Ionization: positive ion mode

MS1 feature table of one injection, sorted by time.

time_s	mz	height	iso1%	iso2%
1030	101.009	5.1e0	-	-
1031	103.090	5.1e0	-	-
1032	103.956	1.5e1	-	-
1032	146.982	1.2e1	-	-
1033	234.964	9.1e0	-	-
1033	109.082	2.0e0	-	-
1035	111.013	3.0e0	-	-
1036	536.169	1.2e1	-	-
1040	149.933	1.6e1	-	-
1041	195.118	5.3e0	-	-
1044	234.960	1.1e1	-	-
1046	103.094	4.1e0	-	-
1047	136.022	5.1e0	-	-
1048	108.906	7.9e0	-	-
1049	234.966	1.6e1	-	-
1050	142.104	6.1e0	-	-
1050	149.024	3.0e0	-	-
1052	686.218	1.1e1	-	-
1052	536.173	6.1e0	-	-
1053	147.934	1.5e1	-	-
1053	146.979	6.1e0	-	-
1054	106.909	6.1e0	-	-
1055	149.934	1.6e1	-	-
1055	146.984	1.2e1	-	-
1056	482.824	9.1e0	-	-
1056	113.073	4.1e0	-	-
1057	116.104	6.1e0	-	-
1057	103.089	5.1e0	-	-
1058	108.081	1.5e1	-	-
1058	174.129	3.0e0	-	-
1059	124.089	8.8e0	-	-
1061	531.392	8.3e0	-	-
1061	533.355	7.1e0	-	-
1061	250.177	5.1e0	-	-
1062	236.973	1.2e1	-	-
1062	526.429	3.1e0	-	-
1063	634.882	1.0e1	-	-
1063	118.040	4.1e0	-	-
1064	401.294	1.2e1	-	-
1065	147.931	1.9e1	-	-
1065	234.962	1.4e1	-	-
1066	582.875	1.8e1	-	-
1074	118.962	1.5e1	-	-
1075	266.888	1.4e1	-	-
1077	127.456	1.3e1	-	-
1078	110.018	1.9e1	-	-
1078	488.709	1.8e1	-	-
1078	195.915	1.7e1	-	-
1078	217.864	1.6e1	-	-
1079	521.671	1.9e1	-	-
1079	639.603	1.8e1	-	-
1079	176.975	1.8e1	-	-
1079	665.572	1.8e1	-	-
1079	185.922	1.6e1	-	-
1080	513.691	1.6e1	-	-
1081	201.010	1.9e1	-	-
1081	682.557	1.3e1	-	-
1082	788.487	1.6e1	-	-
1082	236.941	1.6e1	-	-
1083	440.767	1.8e1	-	-
1083	778.509	1.8e1	-	-
1083	628.597	1.5e1	-	-
1085	572.638	8.7e0	-	-
1086	707.551	1.9e1	-	-
1086	777.487	1.3e1	-	-
1086	250.862	1.2e1	-	-
1087	516.663	1.8e1	-	-
1087	384.840	1.7e1	-	-
1087	642.602	1.5e1	-	-
1087	729.541	9.1e0	-	-
1088	163.941	1.0e1	-	-
1089	367.776	9.1e0	-	-
1090	331.839	1.9e1	-	-
1090	108.966	1.6e1	-	-
1090	660.568	1.3e1	-	-
1092	382.841	1.7e1	-	-
1092	383.846	1.5e1	-	-
1093	638.576	8.7e0	-	-
1094	868.443	6.1e0	-	-
1095	176.972	9.1e0	-	-
1096	589.641	1.1e1	-	-
1098	294.867	1.1e1	-	-
1099	110.976	1.2e1	-	-
1100	410.770	1.5e1	-	-
1100	655.594	1.1e1	-	-
1101	434.744	1.1e1	-	-
1101	543.643	9.2e0	-	-
1102	100.011	1.3e1	-	-
1103	297.080	1.5e1	-	-
1104	263.868	6.1e0	-	-
1105	380.841	1.8e1	-	-
1105	554.656	7.8e0	-	-
1106	399.733	9.1e0	-	-
1107	442.761	1.1e1	-	-
1107	857.479	6.1e0	-	-
1108	445.753	1.5e1	-	-
1108	144.958	1.2e1	-	-
1108	548.644	1.0e1	-	-
1108	707.592	9.1e0	-	-
1108	650.587	4.1e0	-	-
1109	302.862	1.8e1	-	-
1109	384.836	1.5e1	-	-
1109	328.853	1.4e1	-	-
1109	178.990	9.1e0	-	-
1109	586.655	5.0e0	-	-
1110	223.065	9.1e0	-	-
1111	291.822	1.7e1	-	-
1111	443.758	1.5e1	-	-
1111	135.949	1.0e1	-	-
1111	155.970	8.1e0	-	-
1112	386.837	1.7e1	-	-
1112	450.766	9.1e0	-	-
1112	551.655	8.1e0	-	-
1112	221.086	5.1e0	-	-
1113	287.852	1.8e1	-	-
1113	161.968	1.5e1	-	-
1113	282.045	7.3e0	-	-
1113	179.071	5.1e0	-	-
1114	185.989	1.8e1	-	-
1114	187.958	1.1e1	-	-
1114	326.853	1.0e1	-	-
1114	439.779	9.1e0	-	-
1114	113.939	8.3e0	-	-
1114	341.826	5.1e0	-	-
1115	158.006	6.7e0	-	-
1116	159.967	1.3e1	-	-
1116	379.840	1.2e1	-	-
1117	552.667	8.1e0	-	-
1118	223.060	1.0e1	-	-
1120	446.764	1.3e1	-	-
1120	118.940	6.1e0	-	-
1120	428.732	6.1e0	-	-
1121	163.943	1.6e1	-	-
1122	408.767	1.4e1	-	-
1122	407.761	1.3e1	-	-
1122	442.771	6.1e0	-	-
1123	159.972	1.7e1	-	-
1123	301.859	8.1e0	-	-
1123	385.851	8.1e0	-	-
1123	100.512	6.8e0	-	-
1123	387.837	5.7e0	-	-
1123	105.960	4.1e0	-	-
1124	126.965	1.1e1	-	-
1124	423.893	1.1e1	-	-
1124	267.905	6.1e0	-	-
1125	236.935	7.1e0	-	-
1125	365.781	6.1e0	-	-
1126	144.965	1.9e1	-	-
1126	113.962	1.6e1	-	-
1126	339.822	1.0e1	-	-
1126	431.745	8.1e0	-	-
1126	128.032	8.1e0	-	-
1128	108.960	9.1e0	-	-
1129	221.088	8.1e0	-	-
1130	113.940	9.1e0	-	-
1130	380.836	8.9e0	-	-
1130	432.748	8.1e0	-	-
1130	250.867	6.1e0	-	-
1130	798.501	3.0e0	-	-
1130	326.883	3.0e0	-	-
1131	100.507	5.1e0	-	-
1132	110.977	9.1e0	-	-
1132	223.994	7.1e0	-	-
1133	102.968	6.1e0	-	-
1133	155.973	6.1e0	-	-
1134	544.662	4.5e0	-	-
1136	302.853	1.3e1	-	-
1136	452.777	7.1e0	-	-
1136	107.951	4.1e0	-	-
1137	161.969	1.3e1	-	-
1137	223.064	1.2e1	-	-
1138	128.037	8.1e0	-	-
1139	489.735	6.1e0	-	-
1140	130.967	1.7e1	-	-
1140	146.958	1.3e1	-	-
1140	100.962	1.1e1	-	-
1140	117.983	9.1e0	-	-
1140	178.988	7.1e0	-	-
1140	326.856	7.1e0	-	-
1140	100.513	5.1e0	-	-
1142	140.952	1.7e1	-	-
1143	159.962	7.7e0	-	-
1143	187.982	7.1e0	-	-
1144	128.031	5.1e0	-	-
1144	335.824	4.1e0	-	-
1145	149.954	1.1e1	-	-
1145	156.971	7.1e0	-	-
1146	146.064	5.1e0	-	-
1147	137.966	1.6e1	-	-
1147	195.920	1.2e1	-	-
1148	138.971	1.1e1	-	-
1148	185.985	1.0e1	-	-
1148	142.963	9.3e0	-	-
1149	113.939	1.0e1	-	-
1149	444.758	8.1e0	-	-
1150	103.959	1.1e1	-	-
1150	443.756	3.9e0	-	-
1151	163.941	1.6e1	-	-
1151	267.861	7.1e0	-	-
1151	128.029	5.1e0	-	-
1153	221.086	8.1e0	-	-
1153	108.960	7.1e0	-	-
1153	178.991	5.1e0	-	-
1153	299.865	5.1e0	-	-
1154	113.966	1.4e1	-	-
1154	244.888	8.5e0	-	-
1154	155.007	4.1e0	-	-
1155	267.900	1.0e1	-	-
1155	338.814	6.4e0	-	-
1156	135.946	1.4e1	-	-
1157	223.060	1.1e1	-	-
1157	410.750	6.1e0	-	-
1158	281.049	1.9e1	-	-
1159	339.819	1.0e1	-	-
1159	159.967	9.4e0	-	-
1161	288.843	1.1e1	-	-
1161	345.809	4.1e0	-	-
1163	110.980	1.0e1	-	-
